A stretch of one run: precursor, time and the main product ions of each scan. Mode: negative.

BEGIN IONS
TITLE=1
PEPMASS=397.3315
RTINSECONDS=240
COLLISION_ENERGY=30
87.0086 100
59.0139 66
51.0730 53
END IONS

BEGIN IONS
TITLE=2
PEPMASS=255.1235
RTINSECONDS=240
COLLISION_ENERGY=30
255.2327 100
255.2000 4
254.2200 1
255.1615 1
255.3037 1
END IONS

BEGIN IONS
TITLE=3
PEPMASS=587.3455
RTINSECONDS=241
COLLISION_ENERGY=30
283.2643 100
560.3345 53
583.0598 38
309.2785 38
92.1181 38
467.4312 35
78.9283 34
353.0310 32
END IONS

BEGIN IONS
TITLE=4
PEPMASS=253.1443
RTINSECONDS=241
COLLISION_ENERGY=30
209.1550 100
END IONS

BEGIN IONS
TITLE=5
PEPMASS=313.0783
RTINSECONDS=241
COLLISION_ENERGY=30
91.0219 100
59.0138 52
87.0087 9
END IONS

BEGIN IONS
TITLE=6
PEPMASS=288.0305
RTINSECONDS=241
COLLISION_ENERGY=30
59.0138 100
227.9725 15
203.9743 9
185.9632 5
228.9798 5
209.9267 3
285.8315 2
END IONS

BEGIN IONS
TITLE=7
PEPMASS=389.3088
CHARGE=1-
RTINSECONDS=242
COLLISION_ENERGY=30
59.0138 100
87.0088 5
55.1419 5
56.7431 4
END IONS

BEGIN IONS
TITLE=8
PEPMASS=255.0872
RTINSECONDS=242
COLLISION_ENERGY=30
255.2327 100
254.2204 6
255.2005 4
255.1626 1
END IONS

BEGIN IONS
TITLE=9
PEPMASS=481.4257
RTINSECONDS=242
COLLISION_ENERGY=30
481.4323 100
284.2682 77
59.0138 31
283.2658 26
END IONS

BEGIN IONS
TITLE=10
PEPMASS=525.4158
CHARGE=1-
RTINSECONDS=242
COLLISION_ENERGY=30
59.0137 100
293.8264 59
121.0298 53
END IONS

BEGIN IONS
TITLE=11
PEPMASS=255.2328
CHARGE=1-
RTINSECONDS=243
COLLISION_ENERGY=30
255.2327 100
255.1991 5
255.1612 1
255.3036 1
END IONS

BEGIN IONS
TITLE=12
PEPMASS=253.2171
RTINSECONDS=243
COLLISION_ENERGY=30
253.2171 100
209.1547 1
END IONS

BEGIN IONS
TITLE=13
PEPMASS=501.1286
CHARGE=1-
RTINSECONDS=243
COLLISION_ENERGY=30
425.0756 100
59.0140 53
441.1060 40
353.0397 23
277.1225 23
357.0157 17
284.9746 16
87.9963 13
END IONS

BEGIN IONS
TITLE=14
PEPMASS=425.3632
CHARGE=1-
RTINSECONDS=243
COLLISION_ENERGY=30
59.0139 100
69.1715 62
177.7988 58
190.4745 58
END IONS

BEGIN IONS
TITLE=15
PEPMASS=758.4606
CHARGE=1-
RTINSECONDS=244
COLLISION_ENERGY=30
181.0869 100
295.2650 80
124.0010 44
83.0505 44
355.2927 41
102.8824 41
193.0885 41
END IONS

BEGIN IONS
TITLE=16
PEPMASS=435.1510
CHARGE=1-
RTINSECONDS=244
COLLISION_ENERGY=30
435.1504 100
59.0138 12
255.2318 12
359.1567 9
97.0662 6
74.9309 4
END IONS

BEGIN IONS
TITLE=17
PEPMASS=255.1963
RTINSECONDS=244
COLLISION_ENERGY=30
255.2328 100
255.2007 4
255.1615 1
255.3033 1
END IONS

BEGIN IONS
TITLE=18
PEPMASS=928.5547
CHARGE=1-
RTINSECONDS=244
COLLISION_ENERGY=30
281.2487 100
506.3259 15
168.0432 13
347.1833 13
152.9962 13
233.1183 12
589.8549 9
224.0700 9
365.8533 8
686.8975 8
618.3323 8
END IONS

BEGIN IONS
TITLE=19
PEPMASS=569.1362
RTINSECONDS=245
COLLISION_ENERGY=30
569.1361 100
353.0367 42
530.7313 11
337.6650 10
66.0974 10
139.0329 10
END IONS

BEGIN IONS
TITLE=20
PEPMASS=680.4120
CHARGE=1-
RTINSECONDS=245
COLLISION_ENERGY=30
115.0401 100
109.0659 87
269.2490 76
283.2647 58
303.2339 51
153.0558 46
304.2352 40
217.8389 33
359.1521 31
388.6985 30
360.1565 29
356.8825 28
END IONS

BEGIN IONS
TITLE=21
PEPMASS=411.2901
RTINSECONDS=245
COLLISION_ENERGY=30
411.2909 100
59.0139 38
154.0693 30
END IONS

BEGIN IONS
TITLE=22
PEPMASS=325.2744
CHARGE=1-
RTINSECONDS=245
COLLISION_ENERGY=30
325.2787 100
140.0785 15
97.1134 12
66.9660 12
END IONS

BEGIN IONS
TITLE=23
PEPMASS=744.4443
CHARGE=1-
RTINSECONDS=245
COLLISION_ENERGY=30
167.0721 100
295.2652 96
670.4055 45
123.0814 40
582.3482 33
304.2943 33
176.7932 32
324.2308 29
END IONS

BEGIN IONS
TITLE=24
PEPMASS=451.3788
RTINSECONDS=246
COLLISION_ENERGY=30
451.3828 100
59.0140 10
79.9253 10
114.1232 8
75.0530 8
168.0891 8
END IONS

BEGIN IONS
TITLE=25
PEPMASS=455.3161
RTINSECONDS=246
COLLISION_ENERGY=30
437.3654 100
455.3161 73
421.3701 63
59.0140 50
395.3594 24
110.9954 23
117.9187 23
END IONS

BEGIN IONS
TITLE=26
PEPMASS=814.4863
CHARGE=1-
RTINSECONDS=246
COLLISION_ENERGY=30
281.2497 100
814.4963 81
269.2492 76
797.8217 50
241.2190 44
END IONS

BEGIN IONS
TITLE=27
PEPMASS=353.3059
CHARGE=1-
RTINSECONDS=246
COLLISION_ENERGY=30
353.3098 100
348.7540 12
65.3317 11
133.2007 11
329.4204 11
95.5318 11
70.6457 10
137.7720 10
149.2650 10
END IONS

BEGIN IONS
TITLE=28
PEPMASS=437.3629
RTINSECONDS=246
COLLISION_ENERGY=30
437.3673 100
61.9883 25
59.0140 17
END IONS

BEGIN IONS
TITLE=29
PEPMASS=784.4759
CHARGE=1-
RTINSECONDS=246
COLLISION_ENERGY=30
281.2490 100
255.2348 64
784.4818 42
235.1359 35
221.1190 34
349.2014 28
600.3016 27
612.3889 26
283.2667 26
END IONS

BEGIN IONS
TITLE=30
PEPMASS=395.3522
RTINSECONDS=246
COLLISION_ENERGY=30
161.8734 100
61.9882 98
305.8034 91
END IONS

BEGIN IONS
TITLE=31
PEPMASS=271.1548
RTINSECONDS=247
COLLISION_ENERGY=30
59.0139 100
227.1297 84
271.1552 72
213.1513 62
87.0090 54
70.8969 51
176.8916 47
END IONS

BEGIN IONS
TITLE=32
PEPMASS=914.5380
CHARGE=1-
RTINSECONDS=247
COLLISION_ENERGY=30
267.2325 100
840.5289 94
281.2475 49
152.9962 30
351.2182 27
END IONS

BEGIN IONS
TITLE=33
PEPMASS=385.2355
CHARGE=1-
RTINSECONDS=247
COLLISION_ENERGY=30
303.2328 100
59.0138 23
259.2430 8
385.2366 6
113.0607 4
87.0086 4
369.2829 3
57.0344 3
97.0659 2
73.0293 2
END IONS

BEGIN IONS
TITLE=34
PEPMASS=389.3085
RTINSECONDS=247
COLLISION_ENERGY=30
59.0138 100
159.9707 4
108.8463 3
END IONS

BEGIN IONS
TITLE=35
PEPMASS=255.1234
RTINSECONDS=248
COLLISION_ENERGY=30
255.2327 100
255.2005 4
255.1611 1
255.3039 1
END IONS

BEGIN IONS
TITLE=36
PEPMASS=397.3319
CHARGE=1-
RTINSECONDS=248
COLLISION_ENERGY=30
397.3284 100
184.5899 39
83.7160 39
131.5224 34
141.7173 33
239.0221 33
124.8892 33
END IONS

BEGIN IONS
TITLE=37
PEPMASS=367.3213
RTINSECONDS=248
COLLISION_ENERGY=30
367.3249 100
323.2563 16
101.8886 14
75.0564 11
END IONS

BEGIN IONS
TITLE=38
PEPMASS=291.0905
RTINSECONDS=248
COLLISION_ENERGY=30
291.0923 100
59.0140 96
61.9884 49
184.1955 42
133.9621 38
51.9545 36
END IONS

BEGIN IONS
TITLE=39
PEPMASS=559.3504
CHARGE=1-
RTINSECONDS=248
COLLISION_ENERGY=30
559.3516 100
403.2616 96
78.9591 82
114.0559 62
421.2708 45
179.0668 29
447.3250 29
67.0978 25
END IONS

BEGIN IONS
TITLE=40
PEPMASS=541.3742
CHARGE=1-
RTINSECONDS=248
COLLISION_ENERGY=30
59.0140 100
199.1694 83
113.0604 77
88.3822 49
END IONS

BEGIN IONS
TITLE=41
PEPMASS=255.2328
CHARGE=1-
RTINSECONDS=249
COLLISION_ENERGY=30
255.2327 100
255.2007 4
255.1615 1
255.3031 1
255.2874 1
END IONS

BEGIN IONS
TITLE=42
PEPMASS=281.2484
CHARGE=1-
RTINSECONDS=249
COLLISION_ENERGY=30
281.2484 100
204.1255 1
200.1373 1
END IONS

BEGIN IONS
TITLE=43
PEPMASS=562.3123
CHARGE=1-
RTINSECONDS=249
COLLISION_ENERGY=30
283.2643 100
480.3103 43
196.0374 8
167.0753 7
156.9182 7
END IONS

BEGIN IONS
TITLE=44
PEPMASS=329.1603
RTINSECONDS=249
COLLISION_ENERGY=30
329.1625 100
59.0139 91
87.0088 65
143.0716 54
311.2211 27
END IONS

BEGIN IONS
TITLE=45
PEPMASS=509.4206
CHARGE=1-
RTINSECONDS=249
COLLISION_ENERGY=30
509.4228 100
491.4148 13
425.0757 9
498.7822 7
59.0139 7
493.1360 7
187.8257 6
390.4324 6
293.1041 6
123.9130 6
END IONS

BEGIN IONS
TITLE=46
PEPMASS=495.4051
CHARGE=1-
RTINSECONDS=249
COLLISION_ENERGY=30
495.4083 100
435.1514 28
59.0137 27
188.0265 16
121.0656 15
END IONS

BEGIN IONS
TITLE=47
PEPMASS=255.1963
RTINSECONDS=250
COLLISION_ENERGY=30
255.2327 100
255.2003 4
255.1617 1
255.3033 1
255.2866 1
END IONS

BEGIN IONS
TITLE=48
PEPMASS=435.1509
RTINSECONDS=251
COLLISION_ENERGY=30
435.1518 100
255.2334 75
59.0140 52
122.0578 22
END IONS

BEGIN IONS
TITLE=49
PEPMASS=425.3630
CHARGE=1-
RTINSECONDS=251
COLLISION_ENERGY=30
59.0141 100
330.2793 67
278.8595 63
80.0365 55
END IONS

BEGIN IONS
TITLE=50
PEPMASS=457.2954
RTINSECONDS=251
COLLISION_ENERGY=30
221.1543 100
59.0139 37
175.8589 11
421.3247 10
END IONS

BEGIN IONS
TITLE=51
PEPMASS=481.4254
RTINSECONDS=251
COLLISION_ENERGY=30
284.2675 100
283.2639 39
481.4215 37
196.0385 16
285.2696 9
59.0138 7
61.9884 5
448.8711 5
410.8087 5
405.0163 5
76.9864 5
197.0430 5
END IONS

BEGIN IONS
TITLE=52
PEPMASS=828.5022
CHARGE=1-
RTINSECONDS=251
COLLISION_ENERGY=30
828.4929 100
281.2501 55
269.2492 39
283.2625 28
137.0965 26
101.0904 25
179.9968 23
END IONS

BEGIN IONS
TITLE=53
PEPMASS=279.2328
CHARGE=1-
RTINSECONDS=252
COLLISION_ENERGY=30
279.2329 100
279.3136 1
279.1523 1
279.1685 1
END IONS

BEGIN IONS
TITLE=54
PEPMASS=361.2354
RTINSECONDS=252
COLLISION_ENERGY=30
279.2327 100
59.0138 23
361.2369 9
73.0297 4
57.0345 4
END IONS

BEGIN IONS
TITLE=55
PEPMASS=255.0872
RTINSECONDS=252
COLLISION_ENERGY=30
255.2327 100
255.2008 4
255.1617 1
255.3034 1
255.2868 1
END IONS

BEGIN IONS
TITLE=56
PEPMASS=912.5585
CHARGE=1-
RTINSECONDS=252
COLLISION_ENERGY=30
281.2492 100
838.5213 98
279.2333 60
121.0661 27
122.1637 24
670.3920 24
303.2315 23
577.7501 22
106.8531 22
END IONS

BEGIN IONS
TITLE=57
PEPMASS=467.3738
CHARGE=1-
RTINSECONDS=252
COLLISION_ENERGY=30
467.3759 100
295.0693 26
59.0137 25
303.8723 18
347.1953 17
61.0432 16
END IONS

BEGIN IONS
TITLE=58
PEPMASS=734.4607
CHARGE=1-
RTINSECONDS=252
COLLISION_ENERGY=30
157.0871 100
295.2641 43
278.3050 23
598.3042 21
188.1073 20
END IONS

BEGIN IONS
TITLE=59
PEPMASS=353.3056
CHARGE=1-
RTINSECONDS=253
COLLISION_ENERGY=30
87.0090 100
322.3772 97
56.1839 75
END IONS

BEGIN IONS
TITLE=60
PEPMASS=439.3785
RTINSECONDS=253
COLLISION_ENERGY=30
439.3831 100
225.0081 24
59.0142 20
428.0568 17
80.0398 16
END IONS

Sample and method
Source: Caenorhabditis elegans
Instrument: Thermo Orbitrap ID-X Tribrid
Genotype: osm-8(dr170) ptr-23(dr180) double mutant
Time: day 1 adult
Method: negative mode lipidomics, C18
Material: whole worms (day 1 adults)
Medium: NGM plates with OP50, 51 mM NaCl
This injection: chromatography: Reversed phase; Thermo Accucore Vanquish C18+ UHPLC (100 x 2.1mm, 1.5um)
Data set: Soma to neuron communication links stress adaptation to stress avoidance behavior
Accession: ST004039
